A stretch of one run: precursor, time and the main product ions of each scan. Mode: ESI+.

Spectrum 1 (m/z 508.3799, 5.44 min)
S, >33% | 226.215,508.382
M, 8-33% | 131.066,226.159,227.222,464.353
W, <8% | 125.124,131.091,133.085,143.103,177.107,195.859,221.140,297.149

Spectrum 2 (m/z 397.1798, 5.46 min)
S, >33% | 251.168,315.134,333.139,351.151
M, 8-33% | 206.104,221.117,269.181,273.182,294.282,352.145,356.149,374.167,379.314,397.184

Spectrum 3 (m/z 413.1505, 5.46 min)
S, >33% | 331.105,332.104,349.109,372.127,390.133
M, 8-33% | 183.050,203.185,204.963,205.201,234.950,302.177,335.214,354.235,413.148

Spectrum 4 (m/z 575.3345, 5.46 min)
S, >33% | 299.166,340.185
M, 8-33% | 89.061,238.133,254.246,300.169,301.901,321.147,326.210,445.237,448.135,450.267,530.292,541.564

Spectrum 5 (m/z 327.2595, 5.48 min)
S, >33% | 226.215,327.263
M, 8-33% | 227.217
W, <8% | 268.259

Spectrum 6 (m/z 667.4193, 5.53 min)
S, >33% | 345.207,386.230
M, 8-33% | 125.082,327.195,346.206,665.405
W, <8% | 217.103,237.112,347.119,367.190,375.154,436.713,663.894,665.453

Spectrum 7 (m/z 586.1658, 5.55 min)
S, >33% | 121.029,129.090,163.039,193.047,211.106,283.060,294.210,352.249,361.063,530.371,576.387,583.402,584.334,584.454

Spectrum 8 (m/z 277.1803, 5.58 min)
S, >33% | 137.132,225.116,239.131,277.180
M, 8-33% | 81.067,85.101,95.088,109.100,123.116,151.145,193.088,207.107,221.121,262.148

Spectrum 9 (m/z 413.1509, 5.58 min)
S, >33% | 329.083,331.102,349.115,351.124,367.128,372.129,390.133,413.152
M, 8-33% | 245.184,330.085,332.103,333.089,333.135,368.120

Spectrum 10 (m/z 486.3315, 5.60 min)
S, >33% | 486.338
M, 8-33% | 442.336,467.349
W, <8% | 125.095,159.951,204.177,284.113,298.266,346.251,366.745,384.190,445.229,454.743,484.388

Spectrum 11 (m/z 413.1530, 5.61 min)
S, >33% | 119.092,207.174,224.970,331.096,333.097,367.117,390.136,391.153,413.152
M, 8-33% | 197.193,254.241,330.096,343.120,369.099

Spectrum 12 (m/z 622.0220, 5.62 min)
S, >33% | 619.414,622.027
M, 8-33% | 540.015,618.410,620.429
W, <8% | 167.934,269.986,310.930,321.145,336.941,413.974,501.299,558.008,619.295

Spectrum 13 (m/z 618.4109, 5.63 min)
S, >33% | 618.415
M, 8-33% | 321.143
W, <8% | 119.068,229.921,269.936,303.189,309.915,323.144,337.149,340.195,341.204,540.003,616.375,616.460

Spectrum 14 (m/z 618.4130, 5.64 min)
S, >33% | 618.415
M, 8-33% | 477.991
W, <8% | 139.149,217.108,221.133,225.931,322.149,341.132,362.173,371.170,558.005,599.446,616.348,616.446

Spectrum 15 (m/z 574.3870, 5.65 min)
S, >33% | 574.387
M, 8-33% | 133.089,572.435
W, <8% | 87.046,89.057,107.083,195.171,207.137,220.164,238.080,267.931,352.145,365.228,572.384

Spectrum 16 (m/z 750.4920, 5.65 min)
S, >33% | 750.500
M, 8-33% | 231.133,249.164,286.190,300.283,315.132,328.227,331.128,355.187,386.198,456.087,728.446,747.466,748.526

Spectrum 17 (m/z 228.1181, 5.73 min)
S, >33% | 186.953,210.139

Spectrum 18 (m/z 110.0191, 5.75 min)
S, >33% | 89.505,98.512

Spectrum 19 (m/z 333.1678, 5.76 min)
S, >33% | 253.214
M, 8-33% | 101.057,159.114,201.160,222.192,237.228,243.177,254.200,281.089,289.216,294.238,295.241,315.147,315.191

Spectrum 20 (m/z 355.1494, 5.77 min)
S, >33% | 313.185,355.151
M, 8-33% | 109.108,131.091,181.163,200.050,223.074,265.247,315.190,317.204,331.188,331.302,332.303,338.263

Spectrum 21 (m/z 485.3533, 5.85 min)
S, >33% | 308.294
M, 8-33% | 309.296,310.305,352.315,485.353
W, <8% | 147.103,147.128,191.178,315.128,353.325,376.220,448.370,466.418,467.345

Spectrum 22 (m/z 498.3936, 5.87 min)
S, >33% | 187.146,228.118,409.308,413.307,482.372,498.395
M, 8-33% | 147.098,177.112,191.128,215.202,395.298,419.289,439.282,481.368

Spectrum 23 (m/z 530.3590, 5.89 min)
S, >33% | 472.368,530.363
M, 8-33% | 177.118,183.101,188.145,191.129,228.124,287.147,289.259,309.213,384.254,461.275,469.292,528.371

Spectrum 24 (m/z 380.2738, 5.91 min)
S, >33% | 95.084,151.105,272.216,297.232,297.254,298.241,299.242,301.217,302.221,318.216,320.232,341.217
M, 8-33% | 119.083,243.207

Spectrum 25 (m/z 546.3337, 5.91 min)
S, >33% | 228.121
M, 8-33% | 133.089,177.112,219.148,229.129,448.270,464.274,471.341,502.354,525.282,525.321,529.869,538.239,544.371

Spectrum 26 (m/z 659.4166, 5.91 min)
S, >33% | 323.199,338.267,339.187,341.207
M, 8-33% | 197.111,235.173,238.069,298.196,339.286,357.206,379.298,399.176,561.398,573.410

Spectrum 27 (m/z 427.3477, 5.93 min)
S, >33% | 308.294,309.299,427.351
M, 8-33% | 133.004,177.039,241.234,261.166,364.711,402.194
W, <8% | 219.120,240.215,313.280,349.147,384.191

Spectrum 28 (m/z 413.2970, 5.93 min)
S, >33% | 185.092
M, 8-33% | 126.079,175.106,203.101,413.296
W, <8% | 115.077,155.083,226.028,255.141,261.208,275.258,335.160,394.349,411.358

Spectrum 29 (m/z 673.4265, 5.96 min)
S, >33% | 319.224
M, 8-33% | 240.230,320.226,654.479
W, <8% | 255.211,273.219,655.477

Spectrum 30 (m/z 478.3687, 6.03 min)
S, >33% | 240.231,478.372
M, 8-33% | 241.235,341.266,434.344,437.188
W, <8% | 421.222

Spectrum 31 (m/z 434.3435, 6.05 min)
S, >33% | 240.230,434.348
M, 8-33% | 241.233,406.350
W, <8% | 226.209,233.188,329.222

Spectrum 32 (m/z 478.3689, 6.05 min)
S, >33% | 240.230,341.262,437.190,478.365
M, 8-33% | 177.104,225.152,243.165,269.176,319.279,342.269,421.218,434.346,438.190
W, <8% | 143.086

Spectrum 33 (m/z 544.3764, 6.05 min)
S, >33% | 544.379
M, 8-33% | 89.061,127.079,133.085,146.087,147.096,148.085,191.102,233.173,272.254,526.292
W, <8% | 179.113,479.567,525.359

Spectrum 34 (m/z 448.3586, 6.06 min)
S, >33% | 254.246
M, 8-33% | 255.249,448.363

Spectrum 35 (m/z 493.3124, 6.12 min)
S, >33% | 493.316
W, <8% | 86.058,131.086,165.100,171.171,217.100,254.244,364.314,385.293,392.185,417.220,434.242,486.328,491.292

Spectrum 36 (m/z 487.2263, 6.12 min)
S, >33% | 408.364,487.231
M, 8-33% | 363.308,409.366,471.341
W, <8% | 203.183,219.178,287.190,333.714,367.270,407.332,407.352,443.213,472.339

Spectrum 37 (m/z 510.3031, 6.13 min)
S, >33% | 385.291
M, 8-33% | 386.293,429.315,465.241,466.247
W, <8% | 387.299

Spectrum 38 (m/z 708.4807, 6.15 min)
S, >33% | 708.491
M, 8-33% | 133.086,277.210,691.477
W, <8% | 151.098,177.106,287.149,303.228,378.148,407.155,407.316,586.029,622.393,706.452

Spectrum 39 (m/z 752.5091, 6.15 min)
S, >33% | 752.513
M, 8-33% | 277.215,604.431,691.495
W, <8% | 95.047,147.106,165.092,177.114,231.170,251.003,349.186,359.131,429.327,735.476

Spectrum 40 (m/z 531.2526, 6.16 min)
S, >33% | 531.255
M, 8-33% | 452.395,515.358
W, <8% | 133.085,233.190,277.209,321.295,411.303,412.307,451.302,453.394,471.303,516.366,517.361

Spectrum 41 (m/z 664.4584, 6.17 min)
S, >33% | 664.459
M, 8-33% | 89.061,133.086,165.087,233.199,277.212,647.441,662.421
W, <8% | 117.097,127.038,172.107,321.245,377.200,429.320

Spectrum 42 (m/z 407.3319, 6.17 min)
S, >33% | 177.110,239.147,254.243,336.765,405.260,407.335
M, 8-33% | 89.062,131.068,133.085,172.897,193.197,214.177,257.232,405.190

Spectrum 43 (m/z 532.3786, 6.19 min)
S, >33% | 451.359
M, 8-33% | 133.085,177.109,452.383,453.402,471.304,515.361,532.382
W, <8% | 89.059,213.227,277.210,301.290,411.308,517.373

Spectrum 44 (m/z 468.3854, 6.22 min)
S, >33% | 451.360,468.386
M, 8-33% | 177.111,177.168,249.163,283.179,288.268,343.159,361.169,384.185,385.291,386.297,452.364,453.325

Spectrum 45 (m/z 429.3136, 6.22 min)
S, >33% | 429.319
M, 8-33% | 89.058,125.141,134.086,187.146,217.917,254.263,275.106,277.224,279.232,317.169,335.207,343.162,427.299

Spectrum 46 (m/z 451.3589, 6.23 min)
S, >33% | 133.083,215.198,227.198,229.219,287.258,449.283,451.358
M, 8-33% | 103.090,205.134,221.133,228.208,320.233,355.248,361.144

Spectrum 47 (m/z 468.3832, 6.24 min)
S, >33% | 101.060,228.205,280.220,287.310,317.209,343.156,361.176,385.287,451.327,451.362,452.361,468.381
M, 8-33% | 133.090,301.282

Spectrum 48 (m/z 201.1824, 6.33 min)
S, >33% | 201.181
M, 8-33% | 95.086,119.951,181.157
W, <8% | 117.088,184.175

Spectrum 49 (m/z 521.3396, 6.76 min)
S, >33% | 521.343
M, 8-33% | 519.339
W, <8% | 89.057,101.057,185.083,224.230,259.111,282.279,381.188,433.141,518.335,518.374,519.266,519.824

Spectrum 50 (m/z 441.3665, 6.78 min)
S, >33% | 441.372
M, 8-33% | 93.067,109.101,133.086,145.100,163.144,177.108,191.183,191.212,222.140,223.167,237.185,340.215,439.359

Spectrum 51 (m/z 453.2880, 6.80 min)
S, >33% | 133.083,254.144,351.701,453.285
M, 8-33% | 97.097,178.109,210.116,221.143,289.159,289.192,333.184,353.198,392.225,438.430

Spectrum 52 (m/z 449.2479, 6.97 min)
S, >33% | 369.295
M, 8-33% | 370.302,449.250
W, <8% | 447.272

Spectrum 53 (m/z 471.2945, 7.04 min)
S, >33% | 391.340
M, 8-33% | 133.085,195.123,392.344
W, <8% | 177.110,393.346,469.308

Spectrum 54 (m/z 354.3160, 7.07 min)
S, >33% | 354.319
M, 8-33% | 95.083,99.118,100.065,114.075,182.030,313.290,314.298,331.298,352.256
W, <8% | 295.271,309.220,312.984,337.240

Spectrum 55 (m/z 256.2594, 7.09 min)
S, >33% | 256.263
M, 8-33% | 165.980,240.242
W, <8% | 125.134,135.114,149.126,158.142

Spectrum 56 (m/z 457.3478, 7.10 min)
S, >33% | 457.349
M, 8-33% | 221.186,439.355
W, <8% | 145.051,175.107,216.181,235.144,235.161,254.142,298.681,351.196,351.702,454.734,455.322

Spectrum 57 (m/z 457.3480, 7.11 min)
S, >33% | 457.350
M, 8-33% | 110.107,191.177,439.391,441.372
W, <8% | 127.147,153.089,205.163,219.210,254.132,335.287,340.200,351.694,441.327

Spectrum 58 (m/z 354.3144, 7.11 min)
S, >33% | 331.300,354.316
M, 8-33% | 113.080,127.127,143.084,175.126,195.090,208.887,230.884,264.243,295.289,332.301,349.315,352.359

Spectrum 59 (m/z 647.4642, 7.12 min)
S, >33% | 647.469
M, 8-33% | 457.345
W, <8% | 87.081,109.103,201.162,205.143,287.254,372.957,419.216,435.361,441.263,644.388,644.427,645.455

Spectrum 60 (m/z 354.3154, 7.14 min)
S, >33% | 331.299,354.319
M, 8-33% | 97.047,99.063,228.119,295.281,313.308,338.328
W, <8% | 169.152,193.198,309.145,313.133,331.266,352.354

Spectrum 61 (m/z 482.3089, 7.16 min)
S, >33% | 482.311
M, 8-33% | 188.105,221.139,254.141,373.213
W, <8% | 87.044,115.078,147.107,191.126,248.173,293.193,297.078,337.215,480.400

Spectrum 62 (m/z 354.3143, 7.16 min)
S, >33% | 331.303,354.319
M, 8-33% | 153.159,176.989,189.002,295.276,311.151,311.207,314.303,315.285,331.156,332.302,347.040,352.177

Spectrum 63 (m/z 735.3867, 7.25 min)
S, >33% | 735.391
M, 8-33% | 615.450
W, <8% | 171.173,233.169,239.085,529.357,587.347,616.443,633.459,634.462,635.453,655.498,656.504,677.501

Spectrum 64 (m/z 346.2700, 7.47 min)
S, >33% | 161.133,228.119,259.243,305.254
M, 8-33% | 164.153,178.157,181.137,221.896,235.245,246.190,286.857,287.238,305.208,327.301

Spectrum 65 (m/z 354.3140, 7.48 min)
S, >33% | 354.317
M, 8-33% | 101.041,313.295,331.301,332.297
W, <8% | 103.058,140.095,145.099,146.108,203.183,247.208,294.199,335.220,352.358

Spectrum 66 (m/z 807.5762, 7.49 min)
S, >33% | 807.576
W, <8% | 87.082,102.058,119.070,133.082,284.267,508.315,587.033,605.271,719.825,769.759,804.537,805.477,805.555

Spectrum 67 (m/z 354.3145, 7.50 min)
S, >33% | 331.299,354.316
M, 8-33% | 129.070,313.289,332.297
W, <8% | 95.014,101.027,155.128,263.075,282.243,295.291,296.287,336.326,352.360

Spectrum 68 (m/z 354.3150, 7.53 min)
S, >33% | 331.304,354.317
M, 8-33% | 97.044,99.059,113.078,113.109,121.057,129.071,139.149,189.976,313.291,314.294,332.302,333.328

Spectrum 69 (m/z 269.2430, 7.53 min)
S, >33% | 85.100,195.184,233.225,251.236
M, 8-33% | 81.075,97.066,109.101,111.083,115.072,135.115,143.112,144.108,180.190,252.242

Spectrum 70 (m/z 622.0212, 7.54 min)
S, >33% | 622.024
M, 8-33% | 89.061,181.144,231.220,259.223,263.183,269.930,270.978,291.939,463.280,565.363,619.409,619.472,619.546

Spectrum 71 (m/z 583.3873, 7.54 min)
S, >33% | 583.394
M, 8-33% | 89.061,135.128,161.115,173.132,296.181,580.395,581.530
W, <8% | 101.037,127.148,271.171,279.176,461.233,581.405

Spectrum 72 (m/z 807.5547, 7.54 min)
S, >33% | 805.561
M, 8-33% | 87.043,109.104,191.126,349.148,351.108,351.256,353.369,450.390,497.287,565.344,638.376,695.447,786.399

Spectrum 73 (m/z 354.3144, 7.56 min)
S, >33% | 354.317
M, 8-33% | 75.030,101.029,113.076,163.100,168.125,183.160,295.276,310.306,313.288,331.298,332.305,352.360
W, <8% | 265.230

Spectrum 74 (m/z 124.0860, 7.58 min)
S, >33% | 124.086
W, <8% | 81.069

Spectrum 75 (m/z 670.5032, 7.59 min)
S, >33% | 283.261,670.506
M, 8-33% | 117.095,147.099,209.142,284.272,309.273,310.206,399.246,499.368,577.493,653.492,661.935,667.465

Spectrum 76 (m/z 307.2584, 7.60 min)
S, >33% | 307.261
M, 8-33% | 93.073,95.084,109.101,125.091,127.107,135.123,155.071,163.150,175.144,177.158,215.176
W, <8% | 139.138,271.231

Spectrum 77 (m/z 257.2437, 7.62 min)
S, >33% | 257.246
W, <8% | 85.095,101.059,108.087,121.097,167.031,173.185,201.185,215.201,239.242,240.235

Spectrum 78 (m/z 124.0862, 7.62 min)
S, >33% | 124.089
M, 8-33% | 115.966

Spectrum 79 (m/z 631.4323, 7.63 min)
S, >33% | 628.400,628.904,629.400,631.441
M, 8-33% | 90.063,189.141,199.126,260.066,349.169,570.305,595.358,601.293,606.390,606.890

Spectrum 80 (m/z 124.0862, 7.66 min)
S, >33% | 124.087
M, 8-33% | 123.088
W, <8% | 123.117

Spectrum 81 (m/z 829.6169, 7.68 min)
S, >33% | 115.110,173.151
M, 8-33% | 101.064,117.091,159.141,174.155,231.194,233.176,289.233,347.284,829.625
W, <8% | 405.332,701.395,751.496

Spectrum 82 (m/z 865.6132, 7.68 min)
S, >33% | 865.622
W, <8% | 161.115,177.985,179.145,272.193,302.825,394.292,422.739,497.394,541.859,571.934,584.372,695.456,839.825

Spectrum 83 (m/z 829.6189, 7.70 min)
S, >33% | 173.153
M, 8-33% | 115.112,174.155,228.119,231.197,233.173,289.235,347.278,405.325,829.621
W, <8% | 101.095,175.128,175.164,465.336

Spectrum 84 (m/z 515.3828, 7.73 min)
S, >33% | 81.028,133.085,147.090,217.123,236.053,276.153,299.063,333.268,341.261,377.222,392.761,471.298,507.344,512.445

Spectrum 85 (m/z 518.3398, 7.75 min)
S, >33% | 518.342
M, 8-33% | 103.075,112.086,223.069,243.202,268.992,293.197,431.265,441.348,445.261,458.291,516.353,516.388,516.832

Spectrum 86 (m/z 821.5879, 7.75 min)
S, >33% | 821.597
W, <8% | 143.054,149.039,163.145,295.184,461.258,475.010,493.326,633.645,687.451,697.950,806.204,818.566,819.538

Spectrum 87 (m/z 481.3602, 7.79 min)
S, >33% | 103.074,109.101,124.076,156.037,183.018,203.182,228.119,311.200,481.357
M, 8-33% | 117.086,157.017,425.400,439.099,452.805

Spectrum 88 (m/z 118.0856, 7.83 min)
S, >33% | 118.085
M, 8-33% | 117.960,118.122,118.196
W, <8% | 118.212,118.255

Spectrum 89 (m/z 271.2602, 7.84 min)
S, >33% | 271.260
M, 8-33% | 97.060,123.120,137.136,167.156,189.089

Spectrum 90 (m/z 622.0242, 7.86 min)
S, >33% | 622.028
M, 8-33% | 481.371,611.432,619.424
W, <8% | 117.092,208.136,230.232,234.016,250.910,294.236,307.261,310.309,389.248,619.929

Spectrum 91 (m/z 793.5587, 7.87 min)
S, >33% | 793.560
W, <8% | 103.075,117.090,200.864,225.224,302.039,318.023,331.205,566.347,628.353,690.484,717.823,742.890,791.551

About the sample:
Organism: Homo sapiens
Instrument: maXis
Preparation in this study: Skin swab extracts analysed by LC-MS/MS on a maXis qTOF instrument.
Sample: material: skin swab extract
Title: skin swabs
